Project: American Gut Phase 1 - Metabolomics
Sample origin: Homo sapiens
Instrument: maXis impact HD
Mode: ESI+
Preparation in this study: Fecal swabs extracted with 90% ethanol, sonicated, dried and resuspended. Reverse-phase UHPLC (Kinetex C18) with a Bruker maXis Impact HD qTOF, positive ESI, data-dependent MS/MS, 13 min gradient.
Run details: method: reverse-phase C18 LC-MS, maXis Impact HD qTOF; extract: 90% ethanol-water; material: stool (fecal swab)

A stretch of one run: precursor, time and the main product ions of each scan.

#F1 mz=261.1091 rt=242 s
>30%: 261.1079. 5-30%: 214.2179, 186.9750, 207.0675, 208.0807, 107.0883, 208.1787, 227.7482, 127.0858, 146.9768, 214.1917, 201.1038, 214.9986, 221.1915, 147.0862, 214.0916, 134.0441, 242.2036, 86.0981, 141.1275, 149.0995, 211.1593.

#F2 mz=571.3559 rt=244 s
>30%: 133.0846, 89.0583. 5-30%: 102.0675, 199.1262, 243.1562, 80.0551, 331.1781, 221.1382, 208.1326, 177.1111, 146.0936, 274.1935, 334.1635, 510.2282, 117.0881, 413.2363, 323.1965, 569.2344, 142.0252, 166.1250, 265.1633, 443.2159.

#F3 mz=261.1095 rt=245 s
>30%: 261.1097. <5%: 109.1020, 214.2197, 231.1173, 141.0938, 114.0999, 173.1344, 117.0668, 137.1253, 147.1140, 208.0219, 211.0258, 221.1146, 223.1166, 167.0038, 123.1129, 251.1282, 216.1689, 227.1296, 169.0589, 159.1096, 200.1619.

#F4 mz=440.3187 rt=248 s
>30%: 438.2978, 440.3181. 5-30%: 327.0155, 420.2865, 189.1036, 117.0900, 438.3446, 181.1008, 131.0675, 405.2692, 348.2000, 296.2022, 378.0667, 403.2010, 438.2101, 162.0886, 175.1103, 293.2378, 370.1206, 115.0172, 120.0783, 171.1182.

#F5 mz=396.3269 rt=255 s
>30%: 396.3267. 5-30%: 377.2802, 87.0415. <5%: 379.3025, 361.2265, 377.2401, 376.2283, 394.2415, 209.1298, 164.1439, 75.0432, 205.0978, 228.2133, 378.2906, 394.6993, 361.2765, 394.3142, 215.1781, 259.1120, 204.9713, 214.1589, 363.3053.

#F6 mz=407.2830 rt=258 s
>30%: 389.2659, 353.2547. 5-30%: 407.2847, 325.2507, 371.2494, 335.2376, 405.2662, 354.2513, 391.2671, 145.1013, 245.1506, 336.2383, 334.1146, 390.2909, 243.1401, 293.2217, 161.1376, 307.2444, 327.1890, 311.1995, 257.0957, 346.2413.

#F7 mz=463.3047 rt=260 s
>30%: 417.3015, 399.2908, 463.3116, 427.2864, 381.2749, 445.3038, 121.1003, 409.2754. 5-30%: 460.3008, 169.1040, 428.2784, 255.1608, 257.1908, 211.1476, 195.1177, 461.2378, 418.3016, 239.1772, 159.1185, 161.0979, 364.2671, 197.1299.

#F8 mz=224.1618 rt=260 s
>30%: 224.1600. 5-30%: 151.1064, 178.0805, 177.1273, 183.1247, 141.9463, 165.0529, 119.0854, 189.0771, 210.9732, 151.0024.

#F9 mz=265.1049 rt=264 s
>30%: 265.1039. 5-30%: 214.1091, 250.1339, 172.9530, 219.2144, 241.1282, 95.0874, 95.0085, 233.1344, 174.1787, 115.1094, 157.0616. <5%: 205.1007.

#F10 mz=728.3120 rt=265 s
>30%: 385.0921, 711.2824, 726.4327. 5-30%: 728.3183, 193.0499, 341.0602, 429.1129, 375.1786, 725.4129, 712.2939, 430.1231, 380.4084, 386.0947, 525.9386, 317.1881, 640.2013, 483.2396, 402.7001, 434.2395, 280.2146, 281.1584, 653.3380.

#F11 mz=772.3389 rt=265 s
>30%: 385.0883, 772.3402, 429.1163, 755.3225. 5-30%: 193.0486, 386.0982, 359.0820, 89.0620, 430.1206, 133.0853, 473.1394, 768.4266, 367.1047, 550.3381, 184.1010, 769.9665, 87.0455, 290.0338, 465.1876, 499.2175, 155.1063, 335.1652.

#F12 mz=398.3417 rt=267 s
>30%: 398.3417. <5%: 396.3282.

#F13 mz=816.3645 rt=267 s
>30%: 385.0922, 816.3718. 5-30%: 429.1189, 193.0479, 799.3301, 133.0868, 386.0973, 237.0744, 813.4546, 387.0986, 497.7611, 177.1051, 799.3920, 430.1184, 365.1872, 326.2139, 361.1362, 149.0968, 473.1374, 657.8942, 686.2853, 695.8569.

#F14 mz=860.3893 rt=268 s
>30%: 385.0923, 860.3895, 429.1172. 5-30%: 193.0506, 359.0718, 89.0628, 386.1004, 237.0751, 843.3577, 430.1292, 473.1422, 387.0979, 426.2996, 517.1708, 134.0898, 341.0689, 474.1525, 856.5261, 395.2000, 468.1295, 800.4609, 582.8683.

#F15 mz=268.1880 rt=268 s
>30%: 268.1860. 5-30%: 119.0861, 251.2350, 218.1075, 193.0843, 195.0719, 119.0015, 112.9872, 226.2590, 162.9284. <5%: 156.9904, 212.8659, 209.0985, 226.0605, 260.1704, 210.0919, 222.0809.

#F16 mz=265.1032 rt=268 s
>30%: 265.1047. 5-30%: 144.0510, 181.1036, 109.0723, 206.1636, 231.1103, 203.0622, 149.0652, 222.1060, 223.1189, 184.9815, 186.0077, 201.0187, 183.0527, 193.0841, 241.1222, 147.1086, 169.1012, 245.1462, 253.1297, 95.0871, 217.0968.

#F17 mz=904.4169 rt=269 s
>30%: 904.4165, 385.0890, 429.1186. 5-30%: 887.3895, 133.0839, 341.0701, 386.1017, 193.0462, 888.3985, 477.9500, 430.1251, 371.2608, 483.1487, 473.1464, 109.0699, 708.4260, 902.5173, 387.0910, 403.0600, 507.2766, 282.1075, 323.0614.

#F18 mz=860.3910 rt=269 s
>30%: 385.0914, 193.0490, 860.3854, 429.1158, 89.0598. 5-30%: 237.0787, 386.1002, 559.2985, 341.0650, 281.1048, 856.0048, 418.3296, 696.8087, 131.0820, 843.3896, 448.3039, 133.0600, 360.0779, 263.1430, 625.7413, 806.9525, 153.0795.

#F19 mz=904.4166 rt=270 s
>30%: 904.4112, 385.0910, 429.1196. 5-30%: 359.0750, 473.1554, 193.0498, 83.0493, 281.0980, 556.3468, 219.0631, 902.5679, 222.1389, 453.2478, 854.3432, 489.1822, 675.0761, 781.3201, 172.1240, 272.1670, 211.1154, 265.1156, 237.1429.

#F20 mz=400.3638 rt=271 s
>30%: 398.3419.

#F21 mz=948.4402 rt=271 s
>30%: 385.0900, 948.4358, 429.1219. 5-30%: 359.0730, 387.1574, 469.2714, 712.2338, 750.4977, 909.3623, 385.2429, 203.1086, 210.1195, 177.1077, 541.3135, 250.1896, 518.2936, 193.0475, 394.0056, 442.2174, 921.0550, 945.0809, 333.1169.

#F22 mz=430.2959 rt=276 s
>30%: 430.2996, 412.2817. 5-30%: 357.2720, 355.2548, 413.2883, 254.2001, 313.2102, 177.1271, 356.2607, 158.0872, 238.1649, 371.3142, 374.2757, 372.1652, 405.1886, 243.1799, 364.1448, 334.2227, 133.1037, 145.0786, 151.1546, 263.1577.

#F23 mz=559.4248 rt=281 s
>30%: 175.1328, 541.3967, 117.0894, 559.4275, 233.1747. 5-30%: 557.3201, 142.0237, 221.1436, 183.1439, 542.4150, 527.3008, 291.2173, 505.3479, 367.2724, 557.2809, 293.2220, 149.0939, 333.2230, 81.0709, 290.1624, 159.1127, 198.0941.

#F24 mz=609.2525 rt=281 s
>30%: 609.2482. 5-30%: 489.2127, 133.0830, 607.3984, 549.2303, 227.1464, 107.0825, 210.1173, 87.0435, 550.2336, 86.0985, 318.1170, 460.3129, 131.0856, 140.0700, 311.2932, 155.1100, 312.1868, 527.3761, 189.1319, 245.0851, 550.3575.

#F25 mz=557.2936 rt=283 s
>30%: 557.2928. 5-30%: 541.3964, 175.1284, 117.0910, 142.0273, 555.2748, 555.3433. <5%: 554.3340, 331.1891, 554.3739, 131.0748, 161.1363, 310.2617, 247.1580, 107.0716, 519.7688, 301.1564, 536.3892, 291.2230, 313.2539, 327.2506, 179.1060.

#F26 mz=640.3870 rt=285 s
>30%: 215.1274, 640.3947. 5-30%: 89.0578, 133.0878, 605.3500, 259.1591, 638.3876, 177.0995, 468.1990, 370.2394, 248.1069, 285.1045, 466.7727, 554.8074, 105.0662, 352.1837, 435.1969, 454.1696, 519.3349, 574.6841, 179.0056, 187.0881.

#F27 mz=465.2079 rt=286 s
>30%: 465.2129, 405.1831. 5-30%: 119.0865, 105.0695, 345.1659, 251.0317, 139.0778, 463.2965, 203.1424, 445.3169, 447.2830, 463.2589, 188.1510, 207.1696, 452.3238, 339.2274, 145.1000, 428.2923, 269.1878, 385.2120, 364.2066, 147.1177.

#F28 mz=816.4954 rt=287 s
>30%: 215.1262, 816.5026. 5-30%: 303.1746, 580.2689, 164.0813, 413.2448, 87.0456, 355.2301, 347.2367, 759.4474, 690.2290, 287.0680, 443.1545, 778.9366, 472.3171, 752.9545, 790.7202, 392.7333, 461.2924, 722.4293, 489.2692, 385.2208.

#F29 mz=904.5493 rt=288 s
>30%: 215.1275, 904.5463, 259.1522. 5-30%: 491.2974, 353.2897, 216.1320, 901.3652, 901.5541, 133.1021, 493.3142, 347.2188, 573.2820, 657.8833, 472.3352, 426.7201, 623.3458, 245.1480, 501.2267, 659.2498, 208.1758, 546.2539, 762.2947.

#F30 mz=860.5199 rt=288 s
>30%: 215.1290, 860.5139. 5-30%: 472.3104, 466.2602, 259.1544, 543.3201, 285.1645, 127.0768, 197.1130, 496.2386, 765.8955, 529.1345, 366.1743, 374.2332, 435.2564, 212.1398, 520.4545, 711.9750, 179.0883, 519.2833, 411.3562, 451.7009.
